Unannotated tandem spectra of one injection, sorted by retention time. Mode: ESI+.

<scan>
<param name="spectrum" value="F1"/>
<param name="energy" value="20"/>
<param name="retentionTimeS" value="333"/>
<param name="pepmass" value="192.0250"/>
<mz_values>51.9400 53.0380 54.5109 69.2783 119.0320 130.0622 131.0704 134.0612 142.6589 146.0771 146.0959 148.0760 165.0767</mz_values>
<intensity_values>654 950 111 111 579 999 567 530 123 567 481 493 641</intensity_values>
</scan>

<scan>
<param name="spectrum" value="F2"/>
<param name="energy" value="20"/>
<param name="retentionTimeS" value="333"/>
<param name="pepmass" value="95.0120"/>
<mz_values>40.0272 41.0252 42.0429 53.0021 83.0111 95.0091</mz_values>
<intensity_values>534 657 698 999 835 753</intensity_values>
</scan>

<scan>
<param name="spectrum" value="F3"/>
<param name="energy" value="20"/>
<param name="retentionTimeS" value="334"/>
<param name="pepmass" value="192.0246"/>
<mz_values>59.3120 65.0408 66.7739 68.0489 106.0636 114.0541 120.0786 122.0968 130.0609 139.7714 143.8629 146.0937 173.1076 175.1219</mz_values>
<intensity_values>78 287 78 478 426 487 235 382 495 78 78 999 269 426</intensity_values>
</scan>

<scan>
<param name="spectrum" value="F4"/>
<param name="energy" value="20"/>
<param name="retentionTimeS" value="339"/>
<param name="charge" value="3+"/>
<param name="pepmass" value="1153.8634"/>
<mz_values>126.0519 155.0794 168.0644 196.0685 204.0844 216.0937 217.0990 273.1155 273.1543 274.0902 286.1723 344.1521 353.2147 381.2076 456.2401 457.2437 553.2523 585.2472 765.3490 878.7545 1039.1562 1153.8655</mz_values>
<intensity_values>116 97 100 132 127 104 82 403 85 143 154 340 173 129 999 378 82 82 116 86 125 869</intensity_values>
</scan>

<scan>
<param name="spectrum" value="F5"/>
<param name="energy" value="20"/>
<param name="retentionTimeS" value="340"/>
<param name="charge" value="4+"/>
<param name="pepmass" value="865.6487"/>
<mz_values>127.0851 138.0542 143.0801 188.1031 216.0971 255.1075 273.1146 286.1729 326.1447 344.1533 382.2130 456.2401 457.2449 784.1105 847.3938 851.4172 861.1423 865.6486 867.4221 1002.1179 1002.4585 1003.1187</mz_values>
<intensity_values>173 145 300 178 220 243 305 252 169 267 203 999 298 144 167 160 205 191 156 316 300 187</intensity_values>
</scan>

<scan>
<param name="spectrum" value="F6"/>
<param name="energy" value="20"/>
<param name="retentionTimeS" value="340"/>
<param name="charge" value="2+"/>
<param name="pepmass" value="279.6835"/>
<mz_values>44.0491 45.0576 53.0381 58.0651 59.0687 60.0808 67.0535 70.0649 84.0432 84.0799 107.0485 120.0796 130.0485 147.0755 153.6104 183.1469 206.1507 206.6503 279.6837 306.2154 307.2188 334.2104</mz_values>
<intensity_values>226 102 126 999 121 153 185 243 214 106 252 304 396 89 106 433 607 178 746 233 88 128</intensity_values>
</scan>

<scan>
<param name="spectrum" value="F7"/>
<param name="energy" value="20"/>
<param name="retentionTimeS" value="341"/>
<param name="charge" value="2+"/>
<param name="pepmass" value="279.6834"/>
<mz_values>44.0493 56.0519 58.0642 60.0809 70.0650 84.0433 84.0798 107.0479 120.0793 130.0489 152.0697 183.1478 183.6487 206.1499 206.6525 227.1430 240.1663 250.1451 261.1234 279.6834 306.2151 308.2268</mz_values>
<intensity_values>49 47 383 79 112 103 54 288 431 215 61 346 99 672 137 59 105 58 47 999 199 62</intensity_values>
</scan>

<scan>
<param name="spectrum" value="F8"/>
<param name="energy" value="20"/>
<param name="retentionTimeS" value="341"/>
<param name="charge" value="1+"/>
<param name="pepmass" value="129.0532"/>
<mz_values>55.0529 57.0334 70.0669</mz_values>
<intensity_values>333 999 761</intensity_values>
</scan>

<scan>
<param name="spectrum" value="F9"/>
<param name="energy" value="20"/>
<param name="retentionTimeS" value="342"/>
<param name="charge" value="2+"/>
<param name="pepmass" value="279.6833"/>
<mz_values>58.0644 60.0801 67.0535 70.0655 107.0484 120.0798 128.1070 130.0490 183.1483 183.6494 184.6547 195.1469 196.1511 206.1503 206.6534 240.1695 266.1878 279.6833 306.2155 307.2144 324.2245 367.1956</mz_values>
<intensity_values>691 178 208 96 167 310 167 85 598 219 107 206 93 999 462 190 85 859 397 95 77 84</intensity_values>
</scan>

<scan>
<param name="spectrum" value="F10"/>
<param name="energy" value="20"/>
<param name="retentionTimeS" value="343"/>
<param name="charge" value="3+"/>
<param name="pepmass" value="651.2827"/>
<mz_values>60.0551 70.0642 120.0426 143.1151 144.0658 151.0397 167.0313 213.0845 247.1279 274.0894 275.0947 292.1027 602.6331 604.3059 604.8016 636.1449 642.5720 685.3301 685.8290 716.2840 805.0224 830.8683</mz_values>
<intensity_values>209 203 240 213 285 230 240 281 247 601 319 484 209 656 556 254 306 999 611 233 233 299</intensity_values>
</scan>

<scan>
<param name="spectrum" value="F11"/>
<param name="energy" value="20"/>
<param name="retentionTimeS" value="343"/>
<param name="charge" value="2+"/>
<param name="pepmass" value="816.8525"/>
<mz_values>121.0270 136.0739 144.0619 167.0323 214.0690 238.0738 274.0898 275.0963 292.1010 385.2047 445.2351 500.2671 501.2707 525.7623 671.3045 671.8112 672.3123 685.3845 816.8485 818.3781 888.4589 889.4571</mz_values>
<intensity_values>183 198 109 444 158 109 999 239 630 368 112 148 136 138 359 132 125 240 184 114 190 117</intensity_values>
</scan>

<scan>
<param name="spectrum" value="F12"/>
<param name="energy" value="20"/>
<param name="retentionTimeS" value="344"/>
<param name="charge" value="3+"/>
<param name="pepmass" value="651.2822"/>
<mz_values>55.0190 56.0500 70.0648 130.0450 138.0549 139.0589 144.0651 167.0341 179.0343 256.0778 270.1074 274.0898 492.2771 575.1801 594.4670 604.3008 654.8329 685.3281 685.8314 686.3276 830.8777 1282.5200</mz_values>
<intensity_values>313 287 670 330 733 282 345 399 319 537 287 999 282 298 340 824 308 574 579 457 388 287</intensity_values>
</scan>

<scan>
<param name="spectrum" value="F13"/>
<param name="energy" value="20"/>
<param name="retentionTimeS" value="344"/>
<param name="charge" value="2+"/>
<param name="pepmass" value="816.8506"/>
<mz_values>121.0267 126.0537 138.0525 151.0378 167.0321 179.0326 197.0426 274.0898 292.0992 298.1705 366.1371 385.2033 483.2850 500.2658 570.3179 590.2779 671.3033 671.8058 685.3815 686.3882 816.8553 888.4567</mz_values>
<intensity_values>157 100 148 108 295 127 171 999 589 96 116 150 93 163 145 129 489 215 225 106 286 160</intensity_values>
</scan>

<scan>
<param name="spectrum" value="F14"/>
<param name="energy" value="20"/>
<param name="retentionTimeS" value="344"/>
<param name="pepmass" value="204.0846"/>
<mz_values>42.0440 44.0493 56.9654 57.0579 58.0643 61.0405 65.0489 67.0540 69.0691 76.0289 109.0757 123.1166 126.0902 130.0645 134.0590 142.0528 145.0741 158.0408 159.0659 162.0534 163.0893 168.1399</mz_values>
<intensity_values>999 768 615 599 384 722 522 845 415 400 799 953 446 645 522 569 630 615 615 738 461 599</intensity_values>
</scan>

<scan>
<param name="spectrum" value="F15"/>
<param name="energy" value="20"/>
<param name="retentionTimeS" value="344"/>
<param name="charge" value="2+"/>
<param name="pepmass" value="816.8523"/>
<mz_values>60.0437 121.0265 126.0521 167.0340 196.0594 204.0851 215.0545 256.0787 274.0896 292.1002 385.2036 500.2668 525.7601 570.3190 590.2787 671.3066 671.8071 672.3081 685.3785 686.3815 816.8496 888.4618</mz_values>
<intensity_values>104 244 154 237 102 106 125 107 999 300 183 284 143 124 145 385 227 215 216 126 400 183</intensity_values>
</scan>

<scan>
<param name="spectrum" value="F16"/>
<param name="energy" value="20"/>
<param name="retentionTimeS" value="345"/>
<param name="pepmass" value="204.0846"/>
<mz_values>41.0387 42.0327 43.0174 44.0488 45.0420 53.0381 55.0536 57.0333 58.0637 59.0472 67.0539 69.0689 79.0525 81.0337 81.0717 107.0478 128.0498 163.0851 167.0901 168.1319 175.0822 186.1445</mz_values>
<intensity_values>317 627 351 413 434 269 999 365 241 351 386 276 317 365 358 331 310 358 317 599 282 255</intensity_values>
</scan>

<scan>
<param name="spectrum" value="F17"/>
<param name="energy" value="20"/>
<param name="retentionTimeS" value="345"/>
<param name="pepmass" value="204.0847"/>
<mz_values>41.0382 43.0168 44.0488 53.0368 55.0558 57.0335 58.0648 69.0694 79.0400 81.0692 91.0558 107.0836 108.0800 128.0576 137.0585 149.0576 151.1078 157.0739 162.0530 163.0856 168.1344 187.1537</mz_values>
<intensity_values>328 307 999 392 685 928 293 535 293 392 293 293 271 300 278 300 278 378 407 293 614 278</intensity_values>
</scan>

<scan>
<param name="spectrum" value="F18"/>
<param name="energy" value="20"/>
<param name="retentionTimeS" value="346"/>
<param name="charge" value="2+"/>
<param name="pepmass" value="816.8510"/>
<mz_values>167.0319 172.0593 197.0431 214.0713 256.0809 274.0899 275.0939 292.0994 293.1038 385.2050 445.2310 500.2636 525.7588 570.3181 590.2799 671.3072 671.8101 685.3799 686.3862 816.8485 888.4547 889.4645</mz_values>
<intensity_values>164 106 198 144 209 999 149 248 91 100 91 160 103 160 192 385 360 404 169 486 173 96</intensity_values>
</scan>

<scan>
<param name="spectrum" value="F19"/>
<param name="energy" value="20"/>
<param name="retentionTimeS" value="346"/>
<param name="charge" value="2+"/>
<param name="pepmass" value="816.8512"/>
<mz_values>150.0532 167.0323 179.0312 186.0736 197.0421 215.0536 274.0890 275.0922 292.0995 385.2040 483.2874 500.2682 590.2778 590.7770 671.3036 671.8055 672.8054 685.3793 686.3840 816.8523 818.3530 888.4611</mz_values>
<intensity_values>113 113 109 87 105 120 999 133 739 94 103 138 143 122 310 252 92 216 111 372 89 98</intensity_values>
</scan>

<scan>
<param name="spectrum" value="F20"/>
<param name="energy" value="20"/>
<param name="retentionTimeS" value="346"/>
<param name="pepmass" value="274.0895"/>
<mz_values>41.0383 42.0332 43.0189 43.0288 43.0539 53.0380 55.0192 55.0538 57.0336 60.0443 60.0802 69.0705 70.0640 71.0491 72.0808 85.0283 96.0810 133.9901 144.1014 148.0375 215.0907 257.1488</mz_values>
<intensity_values>832 429 378 258 999 243 367 396 276 338 868 447 476 283 421 992 305 291 320 356 483 330</intensity_values>
</scan>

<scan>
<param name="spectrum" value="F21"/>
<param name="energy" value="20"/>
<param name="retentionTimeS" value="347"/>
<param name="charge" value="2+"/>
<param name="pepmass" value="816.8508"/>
<mz_values>121.0267 167.0324 179.0327 182.0422 196.0596 197.0421 214.0688 274.0893 275.0920 292.0995 298.1750 385.2045 500.2665 570.3187 590.2787 671.3066 671.8025 672.3079 685.3807 686.3881 816.8480 888.4595</mz_values>
<intensity_values>242 187 159 127 110 167 117 999 172 468 108 223 140 139 166 311 378 190 358 109 239 141</intensity_values>
</scan>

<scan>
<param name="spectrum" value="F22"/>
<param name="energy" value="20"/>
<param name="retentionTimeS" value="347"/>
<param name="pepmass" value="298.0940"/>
<mz_values>43.0176 44.0506 45.0331 49.0096 53.0386 55.0171 57.0357 60.0802 61.0098 62.0137 69.0331 75.0265 85.0275 119.0343 136.0602 137.0621 144.0969 193.1050</mz_values>
<intensity_values>62 39 21 20 54 24 28 64 267 44 30 39 21 79 999 35 25 22</intensity_values>
</scan>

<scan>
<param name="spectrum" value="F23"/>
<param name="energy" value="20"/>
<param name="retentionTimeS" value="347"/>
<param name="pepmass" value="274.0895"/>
<mz_values>41.0387 42.0337 43.0175 43.0539 44.0490 44.0577 45.0564 53.0374 55.0538 57.0318 58.0641 60.0802 71.0489 85.0273 86.0318 95.0483 97.0638 104.0463 122.0972 129.0646 149.0592 192.0731</mz_values>
<intensity_values>675 189 706 489 368 143 211 220 423 143 370 483 368 999 148 250 159 159 165 151 167 198</intensity_values>
</scan>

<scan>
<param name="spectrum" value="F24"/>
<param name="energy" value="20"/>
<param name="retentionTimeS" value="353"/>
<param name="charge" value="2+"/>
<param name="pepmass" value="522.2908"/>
<mz_values>43.0177 69.0684 72.0803 86.0950 122.0590 133.0597 159.0888 185.1651 188.0693 202.1194 205.0962 213.1582 227.1122 247.1252 399.7241 443.2678 469.5343 522.2881 588.3408 716.4048 831.4240 832.4240</mz_values>
<intensity_values>336 235 588 391 217 795 353 982 442 265 652 697 374 262 431 238 245 238 330 415 999 377</intensity_values>
</scan>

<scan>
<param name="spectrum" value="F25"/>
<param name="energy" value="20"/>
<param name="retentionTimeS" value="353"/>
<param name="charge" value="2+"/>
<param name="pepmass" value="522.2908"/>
<mz_values>55.0533 70.0650 72.0800 86.0965 101.0712 121.0274 133.0580 140.0349 167.0815 183.0165 185.1641 188.0712 195.0755 213.1580 387.4797 399.7235 464.7502 572.6214 650.7603 814.3934 831.4298 832.4255</mz_values>
<intensity_values>279 332 999 304 220 166 526 180 189 259 856 248 180 611 166 172 208 172 172 175 329 262</intensity_values>
</scan>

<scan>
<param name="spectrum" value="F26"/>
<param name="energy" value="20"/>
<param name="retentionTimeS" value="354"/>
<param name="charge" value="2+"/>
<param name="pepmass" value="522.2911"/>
<mz_values>55.0178 55.0538 72.0804 133.0588 136.0394 144.0428 156.0743 185.1639 188.0682 196.0604 209.0994 213.1574 227.0653 229.1133 247.1252 261.1434 313.1217 350.1903 814.4067 815.4073 831.4236 832.4265</mz_values>
<intensity_values>307 435 878 424 303 329 462 674 840 382 269 999 291 348 280 583 257 575 325 333 662 340</intensity_values>
</scan>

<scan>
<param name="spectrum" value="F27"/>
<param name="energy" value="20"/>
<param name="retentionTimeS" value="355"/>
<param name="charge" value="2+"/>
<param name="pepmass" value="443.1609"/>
<mz_values>43.0177 45.0325 55.0172 70.0285 70.0644 74.0049 86.0950 136.0747 137.0766 146.0593 177.1425 188.0678 205.0942 225.1655 231.1349 382.1205 391.2117 435.1943 520.2885 607.2227 669.2957 773.2385</mz_values>
<intensity_values>211 145 168 322 707 340 281 999 238 775 140 532 240 147 147 154 145 172 217 170 272 154</intensity_values>
</scan>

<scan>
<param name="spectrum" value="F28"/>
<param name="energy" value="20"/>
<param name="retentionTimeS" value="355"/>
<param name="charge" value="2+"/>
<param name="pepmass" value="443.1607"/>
<mz_values>43.0174 44.0491 70.0284 70.0654 74.0055 86.0953 112.0857 113.0415 114.0963 136.0746 146.0573 188.0695 201.1213 251.1027 303.1432 387.1249 548.2750 669.2924 700.2551 722.2515 742.2933 772.2285</mz_values>
<intensity_values>450 999 246 462 246 326 614 216 240 611 400 537 237 300 362 317 219 222 240 293 225 335</intensity_values>
</scan>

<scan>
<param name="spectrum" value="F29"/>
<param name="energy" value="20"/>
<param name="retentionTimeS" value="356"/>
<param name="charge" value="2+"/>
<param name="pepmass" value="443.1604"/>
<mz_values>44.0479 45.0325 70.0284 70.0643 74.0055 88.0388 136.0735 140.0700 142.0492 146.0571 188.0716 205.0956 239.1480 277.6348 320.1685 338.0418 356.1082 386.6142 435.1231 435.1954 670.2924 772.2277</mz_values>
<intensity_values>498 426 351 999 981 458 569 376 548 745 601 799 333 319 283 462 286 354 276 286 340 508</intensity_values>
</scan>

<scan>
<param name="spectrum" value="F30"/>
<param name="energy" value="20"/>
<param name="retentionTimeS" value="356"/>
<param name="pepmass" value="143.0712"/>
<mz_values>40.0264 41.0380 50.0151 51.0227 52.0298 53.0386 58.0647 63.0227 64.0305 65.0380 75.0213 77.0388 89.0368 90.0461 91.0537 103.0523 115.0530 116.0587 117.0680 127.0532 141.0565 143.0714</mz_values>
<intensity_values>55 54 119 525 58 83 63 328 61 433 91 88 303 56 80 109 746 75 212 65 142 999</intensity_values>
</scan>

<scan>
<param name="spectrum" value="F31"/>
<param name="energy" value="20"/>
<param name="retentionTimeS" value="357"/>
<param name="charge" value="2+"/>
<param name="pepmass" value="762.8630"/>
<mz_values>70.0638 127.0851 155.0819 171.0740 185.0920 188.0678 203.1022 205.0963 240.1335 268.1291 300.1521 301.1566 410.2018 424.2170 521.2640 535.2415 567.2719 568.2831 691.3354 753.8635 762.8596 764.3637</mz_values>
<intensity_values>460 189 227 195 210 197 289 210 225 182 500 170 201 363 257 235 403 248 271 159 999 189</intensity_values>
</scan>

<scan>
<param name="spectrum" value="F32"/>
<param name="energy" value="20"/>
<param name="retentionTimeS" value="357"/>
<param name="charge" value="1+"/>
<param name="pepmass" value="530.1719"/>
<mz_values>118.0640 132.0421 144.0790 146.0589 147.0621 159.0901 170.0579 188.0690 189.0719 205.0955 206.0987</mz_values>
<intensity_values>44 27 67 382 29 33 26 999 116 619 71</intensity_values>
</scan>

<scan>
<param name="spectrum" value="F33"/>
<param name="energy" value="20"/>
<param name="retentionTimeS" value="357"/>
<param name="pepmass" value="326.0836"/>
<mz_values>56.0496 60.0806 85.0279 104.0488 132.0429 133.0473 137.0578 141.0183 150.0519 261.0280</mz_values>
<intensity_values>21 30 48 115 999 116 51 22 39 33</intensity_values>
</scan>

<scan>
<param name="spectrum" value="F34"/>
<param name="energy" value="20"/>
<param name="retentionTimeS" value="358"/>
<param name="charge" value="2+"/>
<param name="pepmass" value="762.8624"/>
<mz_values>70.0635 127.0854 155.0789 167.0318 171.0758 203.1002 240.1328 269.1310 300.1527 327.1648 424.2139 438.1941 470.2180 535.2473 567.2708 661.8124 691.3297 762.8613 764.5639 834.3931 891.4177 1101.5098</mz_values>
<intensity_values>443 208 190 192 161 546 222 143 999 188 517 184 145 176 240 201 372 993 199 242 143 148</intensity_values>
</scan>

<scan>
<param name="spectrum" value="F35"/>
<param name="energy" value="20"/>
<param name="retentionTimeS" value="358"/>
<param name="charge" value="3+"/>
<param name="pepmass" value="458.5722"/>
<mz_values>60.0440 70.0647 84.0440 84.0803 102.0550 120.0795 129.1018 130.0492 141.1018 166.0836 205.0959 217.0787 388.8826 452.5669 458.5735 531.2920 540.2950 540.7961 567.7886 586.8092 604.8138 605.3163</mz_values>
<intensity_values>326 760 310 358 199 999 552 218 276 757 250 175 181 244 256 353 370 350 181 181 280 338</intensity_values>
</scan>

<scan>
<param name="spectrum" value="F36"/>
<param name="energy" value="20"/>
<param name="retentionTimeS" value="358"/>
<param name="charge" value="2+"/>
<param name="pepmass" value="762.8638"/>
<mz_values>70.0645 86.0963 155.0788 171.0753 203.1005 211.1088 268.1267 300.1523 301.1553 325.1462 404.1880 424.2139 470.2171 521.2659 567.2709 634.3099 691.3307 762.8625 765.5135 802.3670 834.3868 840.5507</mz_values>
<intensity_values>373 116 174 115 286 146 195 617 190 150 99 383 120 305 317 109 214 999 132 159 129 102</intensity_values>
</scan>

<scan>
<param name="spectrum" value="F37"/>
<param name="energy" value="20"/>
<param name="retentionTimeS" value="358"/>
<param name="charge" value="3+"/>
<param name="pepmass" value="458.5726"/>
<mz_values>41.0376 57.0326 70.0659 112.0869 120.0438 120.0801 129.1007 166.0852 188.0682 211.1078 394.2133 434.2576 448.7618 458.5735 479.2116 531.2897 540.3018 541.2975 590.8204 595.8183 604.8175 605.3182</mz_values>
<intensity_values>249 265 442 270 241 999 940 311 404 386 316 319 225 252 281 217 295 222 439 268 458 469</intensity_values>
</scan>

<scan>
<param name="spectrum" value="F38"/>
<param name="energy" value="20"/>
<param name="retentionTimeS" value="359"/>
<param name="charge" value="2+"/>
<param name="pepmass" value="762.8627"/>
<mz_values>70.0639 156.0825 195.1110 203.1011 211.1048 236.0876 254.1481 268.1266 300.1518 401.6862 422.1989 424.2167 425.2155 521.2638 567.2703 568.2763 662.3176 691.3311 737.3353 762.8635 764.3639 834.3926</mz_values>
<intensity_values>318 98 152 112 106 99 92 96 251 108 94 292 156 316 308 99 146 267 94 999 244 132</intensity_values>
</scan>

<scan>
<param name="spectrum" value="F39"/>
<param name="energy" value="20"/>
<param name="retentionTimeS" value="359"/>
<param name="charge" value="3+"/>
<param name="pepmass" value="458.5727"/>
<mz_values>56.0489 60.0429 70.0645 84.0787 120.0789 129.1010 130.0473 166.0852 181.0943 197.1005 211.1058 277.1142 394.2151 458.5717 540.2919 589.8087 590.8164 591.8058 604.8173 605.3019 605.3169 605.8218</mz_values>
<intensity_values>395 312 778 411 983 746 383 999 332 553 632 324 407 537 344 316 336 348 707 340 419 505</intensity_values>
</scan>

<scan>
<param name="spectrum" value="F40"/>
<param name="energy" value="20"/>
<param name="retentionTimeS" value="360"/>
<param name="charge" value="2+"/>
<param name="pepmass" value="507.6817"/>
<mz_values>44.0493 70.0656 86.0959 104.0476 124.0492 132.0431 133.0470 136.0746 141.0175 148.0594 150.0539 181.0704 182.0736</mz_values>
<intensity_values>31 27 20 20 134 392 44 44 29 23 164 999 78</intensity_values>
</scan>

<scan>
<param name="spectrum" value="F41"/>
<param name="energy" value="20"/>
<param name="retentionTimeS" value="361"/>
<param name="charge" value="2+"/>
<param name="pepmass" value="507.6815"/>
<mz_values>44.0489 70.0649 86.0967 104.0478 124.0485 130.0484 132.0429 133.0457 148.0590 150.0531 181.0699 182.0715 251.1005 287.2046 355.1028 434.1568 435.1970 452.1409</mz_values>
<intensity_values>39 49 25 26 143 21 595 39 42 190 999 97 35 21 23 31 25 23</intensity_values>
</scan>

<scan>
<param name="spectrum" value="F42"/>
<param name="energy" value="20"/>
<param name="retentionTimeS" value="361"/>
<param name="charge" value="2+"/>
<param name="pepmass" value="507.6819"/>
<mz_values>55.0176 70.0643 102.0534 112.0854 124.0491 132.0428 135.0678 136.0754 148.0596 150.0539 181.0707 182.0737 247.0187 251.1002 277.1132 303.1430 399.6706 420.1583 434.1563 451.1441 507.6815 867.2966</mz_values>
<intensity_values>46 79 33 55 138 398 40 119 135 160 999 111 45 35 39 56 40 46 45 47 35 45</intensity_values>
</scan>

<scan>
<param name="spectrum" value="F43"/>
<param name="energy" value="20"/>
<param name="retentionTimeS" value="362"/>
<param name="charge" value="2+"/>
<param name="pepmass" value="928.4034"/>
<mz_values>138.0553 140.0697 144.0645 155.0801 168.0629 186.0750 197.0435 204.0846 256.0788 273.1591 274.0908 292.0997 454.1512 701.8314 702.3333 703.8401 767.3682 783.3700 818.6046 928.4061 1060.5231 1199.5852</mz_values>
<intensity_values>205 130 202 125 252 221 185 508 139 130 999 581 148 400 252 193 137 268 150 886 137 148</intensity_values>
</scan>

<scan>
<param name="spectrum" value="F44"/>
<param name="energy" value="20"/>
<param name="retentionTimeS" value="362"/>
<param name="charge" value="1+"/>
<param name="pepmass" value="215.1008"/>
<mz_values>46.9948 52.9395 55.0174 55.0533 57.0690 65.9325 67.0553 105.0393 168.0440 171.0898 172.1107</mz_values>
<intensity_values>758 709 999 741 999 886 709 838 500 822 628</intensity_values>
</scan>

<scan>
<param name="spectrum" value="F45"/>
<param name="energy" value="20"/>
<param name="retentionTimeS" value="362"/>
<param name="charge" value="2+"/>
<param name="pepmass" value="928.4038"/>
<mz_values>126.0525 138.0532 144.0649 167.0342 179.0318 186.0749 198.0475 204.0827 256.0803 274.0895 275.0918 292.1000 413.1369 657.2313 701.8364 702.3366 782.8558 783.3598 783.8602 856.4371 928.4044 929.9118</mz_values>
<intensity_values>182 228 148 172 129 253 142 213 117 556 190 407 127 131 118 122 207 157 152 131 999 118</intensity_values>
</scan>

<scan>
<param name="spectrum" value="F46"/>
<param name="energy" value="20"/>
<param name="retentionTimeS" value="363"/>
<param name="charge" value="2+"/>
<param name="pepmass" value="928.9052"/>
<mz_values>121.0271 150.0538 167.0324 168.0645 179.0309 201.1235 204.0857 214.0698 215.0511 232.0776 274.0904 292.0954 657.2262 701.8352 702.3313 702.8398 782.8661 783.3605 784.8624 928.9045 1199.5845 1200.5795</mz_values>
<intensity_values>107 117 279 122 166 109 314 180 148 170 704 148 120 170 272 149 114 118 131 999 138 114</intensity_values>
</scan>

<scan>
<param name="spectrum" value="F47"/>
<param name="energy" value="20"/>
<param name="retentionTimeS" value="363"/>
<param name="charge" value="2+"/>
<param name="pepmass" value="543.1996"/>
<mz_values>44.0503 45.0514 60.0435 119.0463 136.0740 145.0269 145.0423 149.0825 177.0522 226.0997 234.1290 252.1325 347.1595 419.1768 472.6997 473.9103 543.1994 552.2148 558.1204 608.2029 676.2735 812.2962</mz_values>
<intensity_values>999 145 272 304 266 437 223 165 747 165 156 171 145 177 145 281 333 145 185 156 145 165</intensity_values>
</scan>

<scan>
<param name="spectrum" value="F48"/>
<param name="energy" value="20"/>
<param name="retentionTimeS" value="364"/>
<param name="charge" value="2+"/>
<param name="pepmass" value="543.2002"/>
<mz_values>44.0500 56.0488 70.0647 85.0285 117.0325 119.0484 129.1016 132.0418 132.0993 136.0745 142.0459 167.0682 177.0535 182.0441 207.1172 225.1694 307.1953 531.7054 532.8193 670.0837 697.6534 938.3411</mz_values>
<intensity_values>999 161 449 203 159 230 155 203 197 180 159 260 365 165 161 191 194 209 224 159 230 161</intensity_values>
</scan>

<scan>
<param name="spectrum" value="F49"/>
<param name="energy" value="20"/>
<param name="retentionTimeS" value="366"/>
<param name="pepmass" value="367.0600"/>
<mz_values>43.0179 44.0492 60.0438 82.0285 84.0798 86.1009 100.0755 103.0529 116.0690 120.0794 130.0490 130.0649 157.0582 157.0740 166.0855 175.0768 190.0835 192.0648 193.0477 195.1091 196.0935 203.0792</mz_values>
<intensity_values>307 120 188 97 144 93 105 213 107 156 169 147 93 113 139 334 140 335 999 93 97 103</intensity_values>
</scan>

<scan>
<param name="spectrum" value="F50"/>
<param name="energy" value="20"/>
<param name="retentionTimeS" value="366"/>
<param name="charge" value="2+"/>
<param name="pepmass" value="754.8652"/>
<mz_values>44.0486 70.0647 134.0258 196.0585 199.0363 203.0999 254.1455 268.1253 300.1519 423.1450 424.2161 425.2164 521.2667 602.8682 613.9924 632.8320 654.3066 671.6027 685.3873 691.3362 754.8676 756.8799</mz_values>
<intensity_values>202 700 229 281 190 468 205 302 241 196 489 245 238 232 235 232 299 202 196 232 999 208</intensity_values>
</scan>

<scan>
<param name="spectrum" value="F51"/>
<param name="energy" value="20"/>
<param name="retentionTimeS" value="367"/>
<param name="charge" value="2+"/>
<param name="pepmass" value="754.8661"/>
<mz_values>121.0266 132.0427 177.0551 203.1001 204.0833 212.0983 300.1472 301.1530 349.1779 414.6750 424.2138 454.2279 654.8213 655.3439 678.9009 686.7614 726.7324 730.4615 754.8637 756.8688 834.3896 864.5893</mz_values>
<intensity_values>273 806 361 399 260 260 407 344 260 361 474 315 348 281 445 319 395 332 999 340 260 285</intensity_values>
</scan>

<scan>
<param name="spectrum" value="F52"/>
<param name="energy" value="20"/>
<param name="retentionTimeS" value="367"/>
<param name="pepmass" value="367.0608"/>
<mz_values>43.0174 43.0546 44.7942 55.0540 56.0523 60.0451 63.0064 72.0800 120.0802 130.0505 149.0459 166.0853 167.0731 175.0781 190.0825 191.0312 192.0635 193.0477 203.0641 203.0779 277.1158 321.1184</mz_values>
<intensity_values>548 276 298 434 298 342 399 372 513 324 464 276 259 307 579 579 999 736 368 280 478 263</intensity_values>
</scan>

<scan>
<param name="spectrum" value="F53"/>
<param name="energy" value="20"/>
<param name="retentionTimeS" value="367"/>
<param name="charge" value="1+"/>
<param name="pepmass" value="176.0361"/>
<mz_values>53.0370 54.0409 56.0496 116.0581 131.0486</mz_values>
<intensity_values>836 999 636 672 672</intensity_values>
</scan>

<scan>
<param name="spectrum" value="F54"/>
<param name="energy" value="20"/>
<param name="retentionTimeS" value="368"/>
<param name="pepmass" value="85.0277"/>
<mz_values>40.9715 41.0378 51.0515 58.7360 59.2273 60.0868 72.4696</mz_values>
<intensity_values>999 830 127 127 127 127 127</intensity_values>
</scan>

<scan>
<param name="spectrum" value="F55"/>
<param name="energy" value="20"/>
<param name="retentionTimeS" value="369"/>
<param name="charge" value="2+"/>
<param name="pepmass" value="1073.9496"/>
<mz_values>121.0286 126.0518 167.0342 168.0644 179.0322 186.0775 197.0420 201.1177 204.0856 274.0899 274.1185 275.0952 292.0991 366.1351 847.3725 856.4416 928.4041 928.9035 929.4062 1073.9504 1199.5808 1200.5800</mz_values>
<intensity_values>65 57 58 110 67 108 137 66 319 999 57 126 308 62 57 91 110 140 73 634 77 190</intensity_values>
</scan>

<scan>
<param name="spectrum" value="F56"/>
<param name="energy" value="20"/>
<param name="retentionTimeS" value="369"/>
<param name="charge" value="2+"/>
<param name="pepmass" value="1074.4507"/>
<mz_values>126.0551 138.0549 144.0636 167.0329 168.0642 179.0321 197.0426 201.1232 204.0846 256.0789 274.0894 292.1007 293.1016 366.1365 495.1761 847.3769 847.8747 928.4026 928.9072 1074.4524 1199.5752 1200.5861</mz_values>
<intensity_values>59 58 58 180 82 63 95 70 249 65 999 341 56 84 59 75 53 126 160 764 172 118</intensity_values>
</scan>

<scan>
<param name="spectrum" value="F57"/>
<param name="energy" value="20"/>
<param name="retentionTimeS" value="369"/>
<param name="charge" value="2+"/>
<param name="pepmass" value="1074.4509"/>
<mz_values>126.0540 138.0535 144.0648 167.0333 168.0631 186.0747 197.0419 204.0848 215.0541 232.0804 256.0796 274.0892 275.0933 292.1012 847.3821 856.4410 928.4034 928.9047 929.4059 1074.4508 1199.5792 1200.5850</mz_values>
<intensity_values>157 83 96 52 126 203 156 339 66 51 116 999 66 290 113 81 231 86 52 581 117 149</intensity_values>
</scan>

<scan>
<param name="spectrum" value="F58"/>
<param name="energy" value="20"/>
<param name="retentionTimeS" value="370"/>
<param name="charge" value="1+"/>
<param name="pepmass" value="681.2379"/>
<mz_values>70.0674 129.1009 148.1088 157.0974 164.0699 176.0693 192.1016 212.0682 213.1216 259.1457 330.1407 332.1370 339.1655 340.1010 384.1903 385.1903 470.2714 560.2168 561.2208 562.2252 589.6585 644.1256</mz_values>
<intensity_values>98 85 100 112 206 221 100 78 250 96 133 100 278 222 901 274 91 999 461 83 87 112</intensity_values>
</scan>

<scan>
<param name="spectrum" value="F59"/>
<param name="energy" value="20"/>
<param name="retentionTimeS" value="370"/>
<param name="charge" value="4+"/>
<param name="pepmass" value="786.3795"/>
<mz_values>96.0420 121.0250 126.0523 144.0677 166.0460 186.0744 197.0406 201.1249 204.0844 274.0898 275.0913 292.0982 293.1006 763.9221 823.2753 829.4301 829.7676 852.8726 896.7849 897.1226 897.7933 1075.4381</mz_values>
<intensity_values>226 435 308 215 226 292 377 195 592 999 198 649 231 212 215 270 220 198 231 261 231 195</intensity_values>
</scan>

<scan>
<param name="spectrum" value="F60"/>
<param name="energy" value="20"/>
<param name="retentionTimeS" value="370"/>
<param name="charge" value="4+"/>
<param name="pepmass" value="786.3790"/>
<mz_values>96.0427 108.0426 113.1077 138.0533 167.0327 173.1266 186.0741 201.1193 204.0818 274.0904 292.0998 619.7884 746.8220 829.0928 829.4327 836.3824 877.3904 896.7909 897.1288 948.7462 1243.6149 1243.6394</mz_values>
<intensity_values>451 373 391 493 580 354 907 405 548 474 967 327 331 621 419 447 364 691 999 341 364 368</intensity_values>
</scan>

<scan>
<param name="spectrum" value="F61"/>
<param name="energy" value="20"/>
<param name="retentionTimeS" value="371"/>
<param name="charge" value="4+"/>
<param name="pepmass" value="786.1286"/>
<mz_values>60.0433 121.0271 173.1263 179.0493 179.8727 181.1189 186.0740 201.1228 204.0851 274.0894 292.1014 443.7154 626.5963 638.3153 758.9876 782.0052 828.7580 829.0912 896.7896 897.1246 911.9102 949.1039</mz_values>
<intensity_values>646 630 684 337 320 315 983 662 978 999 908 320 369 331 443 363 951 630 401 593 363 337</intensity_values>
</scan>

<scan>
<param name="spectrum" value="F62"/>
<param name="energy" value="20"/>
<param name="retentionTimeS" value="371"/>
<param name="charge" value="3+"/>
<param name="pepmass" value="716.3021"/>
<mz_values>60.0439 121.0276 123.0426 129.0999 138.0544 144.0632 148.0385 167.0322 179.0302 197.0432 204.0852 232.0794 256.0768 274.0903 275.0921 292.0995 600.7926 701.8329 702.3311 856.4430 1199.5820 1200.5884</mz_values>
<intensity_values>193 191 91 59 88 91 56 81 91 132 216 65 78 999 187 288 57 115 64 62 60 58</intensity_values>
</scan>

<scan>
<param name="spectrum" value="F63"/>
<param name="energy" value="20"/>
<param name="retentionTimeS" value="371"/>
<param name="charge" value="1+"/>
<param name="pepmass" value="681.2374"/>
<mz_values>46.0634 129.1001 166.0848 176.0688 177.0716 192.1104 213.1200 274.0901 323.1707 339.1655 340.1692 384.1890 385.1920 560.2181 561.2227 562.2222 573.2491 614.5524 629.2309 636.3123 676.2252 681.2463</mz_values>
<intensity_values>90 102 116 255 102 99 135 80 91 207 91 616 226 999 390 106 101 76 72 80 75 97</intensity_values>
</scan>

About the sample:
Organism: Homo sapiens
MS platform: Bruker TIMS tof MS
Study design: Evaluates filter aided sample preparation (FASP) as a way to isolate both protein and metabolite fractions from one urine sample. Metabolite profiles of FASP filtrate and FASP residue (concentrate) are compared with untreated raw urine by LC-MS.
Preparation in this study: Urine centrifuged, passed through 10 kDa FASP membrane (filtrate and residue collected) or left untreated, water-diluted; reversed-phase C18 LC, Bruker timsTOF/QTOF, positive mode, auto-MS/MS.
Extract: FASP residue (concentrate)
Material: urine
Sample: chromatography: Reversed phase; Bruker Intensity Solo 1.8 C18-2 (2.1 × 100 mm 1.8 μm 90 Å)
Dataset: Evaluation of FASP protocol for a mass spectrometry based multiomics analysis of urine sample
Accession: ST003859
